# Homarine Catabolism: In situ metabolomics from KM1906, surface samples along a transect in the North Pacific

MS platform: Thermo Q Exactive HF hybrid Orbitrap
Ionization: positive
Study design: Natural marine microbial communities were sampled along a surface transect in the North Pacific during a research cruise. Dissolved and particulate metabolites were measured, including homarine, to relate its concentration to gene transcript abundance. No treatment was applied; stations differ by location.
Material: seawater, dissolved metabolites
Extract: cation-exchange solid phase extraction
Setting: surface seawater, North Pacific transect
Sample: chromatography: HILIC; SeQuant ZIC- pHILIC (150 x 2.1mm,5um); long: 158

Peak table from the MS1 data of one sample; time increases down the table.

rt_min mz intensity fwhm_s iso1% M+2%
14.45 120.957 1.7e4 14 - -
14.45 382.130 1.6e4 11 - -
14.45 125.096 1.6e4 95 - -
14.45 241.003 1.5e4 39 - -
14.45 101.080 1.5e4 93 - -
14.47 487.921 7.9e4 16 - -
14.47 235.951 7.5e4 18 - -
14.47 445.949 2.6e4 17 - -
14.47 440.993 2.1e4 12 - -
14.47 604.912 2.0e4 13 - -
14.47 375.930 1.6e4 19 - -
14.47 179.064 1.6e4 14 - -
14.49 366.910 4.4e4 17 - -
14.49 486.859 3.7e4 18 - -
14.49 832.902 2.4e4 12 - -
14.49 161.059 2.2e4 19 - -
14.49 369.967 2.1e4 13 - -
14.49 350.944 1.7e4 12 - -
14.49 575.978 1.7e4 7 - -
14.49 142.996 1.6e4 46 - -
14.49 148.039 1.5e4 6 - -
14.50 230.995 8.3e4 14 - -
14.50 481.904 5.0e4 14 - -
14.50 722.864 3.2e4 16 - -
14.50 711.892 3.0e4 8 - -
14.50 250.018 2.7e4 10 - -
14.50 822.991 2.2e4 10 - -
14.50 670.981 1.5e4 12 - -
14.52 827.947 4.3e4 9 - -
14.52 599.955 3.0e4 12 - -
14.52 596.898 2.8e4 12 - -
14.52 211.004 1.9e4 28 - -
14.52 276.053 1.5e4 11 - -
14.53 712.953 8.9e4 11 - -
14.53 707.998 6.7e4 10 - -
14.53 714.950 2.6e4 12 - -
14.53 595.000 2.5e4 10 - -
14.53 254.973 2.4e4 17 - -
14.53 407.936 2.3e4 16 - -
14.53 709.995 2.1e4 8 - -
14.53 249.185 1.8e4 30 - -
14.53 153.957 1.8e4 16 - -
14.53 365.012 1.7e4 8 - -
14.53 102.034 1.6e4 9 - -
14.55 602.915 7.1e4 16 - -
14.55 717.909 5.8e4 14 - -
14.55 480.006 2.1e4 8 - -
14.55 215.961 2.0e4 17 - -
14.55 675.936 1.9e4 12 - -
14.55 151.097 1.6e4 48 - -
14.56 179.010 6.4e4 21 - -
14.56 135.024 2.8e4 13 - -
14.56 601.853 2.6e4 16 - -
14.56 719.906 2.0e4 15 - -
14.56 560.943 1.6e4 13 - -
14.56 470.881 1.6e4 12 - -
14.56 139.979 1.5e4 18 - -
14.58 223.977 6.1e4 145 - -
14.58 251.991 5.7e4 195 - -
14.58 380.885 2.0e4 19 - -
14.58 159.065 1.7e4 54 - -
14.60 97.017 1.9e4 8 - -
14.62 292.942 5.2e4 21 - -
14.62 607.870 4.5e4 18 - -
14.62 281.008 2.1e4 18 - -
14.62 680.892 1.8e4 4 - -
14.62 198.934 1.7e4 18 - -
14.63 166.015 6.4e4 26 - -
14.63 492.876 4.4e4 19 - -
14.63 412.892 3.6e4 21 - -
14.63 297.898 3.5e4 12 - -
14.63 417.847 3.4e4 9 - -
14.63 405.913 3.1e4 10 - -
14.63 497.832 3.0e4 6 - -
14.63 77.039 2.6e4 12 - -
14.63 491.815 2.3e4 18 - -
14.63 371.865 2.1e4 11 - -
14.63 335.910 1.8e4 19 - -
14.63 402.867 1.8e4 26 - -
14.65 285.964 6.3e4 24 - -
14.65 338.924 5.2e4 12 - -
14.65 278.862 4.4e4 11 - -
14.65 502.787 2.7e4 6 - -
14.65 373.950 2.5e4 12 - -
14.65 319.880 2.4e4 9 - -
14.65 202.997 2.1e4 12 - -
14.65 401.870 1.8e4 4 - -
14.65 171.102 1.7e4 48 - -
14.66 218.975 5.6e4 30 - -
14.66 158.913 3.5e4 27 - -
14.66 244.024 3.2e4 28 - -
14.66 520.356 2.9e4 9 - -
14.66 303.915 2.5e4 13 - -
14.66 236.985 2.2e4 28 - -
14.68 404.819 2.2e4 5 - -
14.68 306.852 2.0e4 8 - -
14.68 360.906 1.9e4 7 - -
14.68 198.944 1.8e4 18 - -
14.68 281.983 1.8e4 9 - -
14.68 341.862 1.6e4 6 - -
14.68 451.928 1.6e4 10 - -
14.68 198.896 1.5e4 7 - -
14.69 240.957 8.4e4 10 - -
14.69 239.923 6.4e4 8 - -
14.69 284.870 6.1e4 8 - -
14.69 378.906 4.1e4 20 - -
14.69 180.895 3.7e4 11 - -
14.69 224.979 2.7e4 10 - -
14.69 166.916 2.2e4 12 - -
14.69 618.804 1.7e4 7 - -
14.69 318.893 1.6e4 6 - -
14.71 204.913 6.8e4 11 - -
14.71 498.855 5.3e4 8 - -
14.71 420.878 4.4e4 12 - -
14.71 342.901 3.1e4 10 - -
14.71 276.976 2.4e4 12 - -
14.71 223.945 2.3e4 9 - -
14.71 238.889 2.0e4 13 - -
14.71 199.930 1.9e4 13 - -
14.71 421.874 1.9e4 35 - -
14.71 576.833 1.8e4 12 - -
14.71 354.027 1.6e4 12 - -
14.73 300.928 3.2e4 56 - -
14.73 205.947 2.7e4 8 - -
14.73 124.041 2.0e4 16 - -
14.73 520.838 1.8e4 10 - -
14.73 162.985 1.5e4 111 - -
14.74 338.886 2.6e4 11 - -
14.74 442.860 1.7e4 7 - -
14.74 227.558 1.5e4 50 - -
14.74 416.862 1.5e4 167 - -
14.76 213.160 1.6e4 36 - -
14.81 276.921 1.6e4 24 - -
14.82 304.937 1.7e4 48 - -
14.87 234.077 7.4e4 190 - -
14.87 294.952 4.6e4 186 - -
14.87 295.973 2.0e4 19 - -
14.89 129.957 1.7e4 25 - -
14.90 105.034 1.7e4 152 - -
14.92 124.041 1.9e4 24 - -
14.95 186.912 1.5e4 81 - -
14.98 261.121 1.8e4 31 - -
15.00 105.043 4.5e4 48 - -
15.00 313.996 3.2e4 156 - -
15.00 174.113 1.9e4 45 - -
15.00 294.973 1.9e4 44 - -
15.00 165.068 1.6e4 56 - -
15.01 89.108 4.9e4 187 - -
15.01 106.972 2.0e4 43 - -
15.03 478.866 5.2e4 183 - -
15.05 469.939 5.9e4 170 - -
15.05 477.869 1.6e4 179 - -
15.06 77.039 3.5e4 18 - -
15.06 552.871 2.8e4 79 - -
15.06 364.867 1.6e4 7 - -
15.08 120.056 4.7e4 11 - -
15.08 97.051 2.1e4 16 - -
15.08 277.098 1.7e4 52 - -
15.08 94.046 1.5e4 11 - -
15.09 96.056 4.9e4 15 - -
15.09 85.051 4.7e4 13 - -
15.09 86.097 2.7e4 9 - -
15.09 70.041 2.1e4 16 - -
15.09 84.081 1.9e4 13 - -
15.09 107.061 1.8e4 17 - -
15.11 77.039 2.7e4 9 - -
15.12 315.921 2.1e4 53 - -
15.12 107.967 1.8e4 36 - -
15.14 422.870 5.3e4 182 - -
15.14 556.843 1.8e4 41 - -
15.14 115.076 1.6e4 121 - -
15.14 195.122 1.6e4 51 - -
15.16 71.050 1.5e4 48 - -
15.20 148.112 1.8e4 76 - -
15.20 298.903 1.5e4 32 - -
15.22 89.060 1.5e4 81 - -
15.23 73.077 1.9e4 14 - -
15.25 462.147 1.6e4 47 - -
15.27 335.978 2.1e4 57 - -
15.30 382.877 6.3e4 182 - -
15.30 340.348 2.0e4 25 - -
15.34 230.175 1.6e4 44 - -
15.36 77.039 2.7e4 32 - -
15.36 378.863 1.5e4 7 - -
15.39 122.060 1.6e4 21 - -
15.42 354.051 1.6e4 61 - -
15.42 169.086 1.5e4 20 - -
15.47 314.147 1.8e4 17 - -
15.47 421.874 1.7e4 37 - -
15.49 504.862 2.5e4 105 - -
15.49 289.249 1.5e4 41 - -
15.52 212.165 1.7e4 111 - -
15.53 660.817 1.6e4 11 - -
15.55 318.939 4.2e4 182 - -
15.55 212.212 1.6e4 60 - -
15.55 213.160 1.6e4 53 - -
15.58 600.850 2.4e4 59 - -
15.60 60.058 2.3e4 39 - -
15.60 99.067 2.0e4 326 - -
15.61 229.199 2.0e4 34 - -
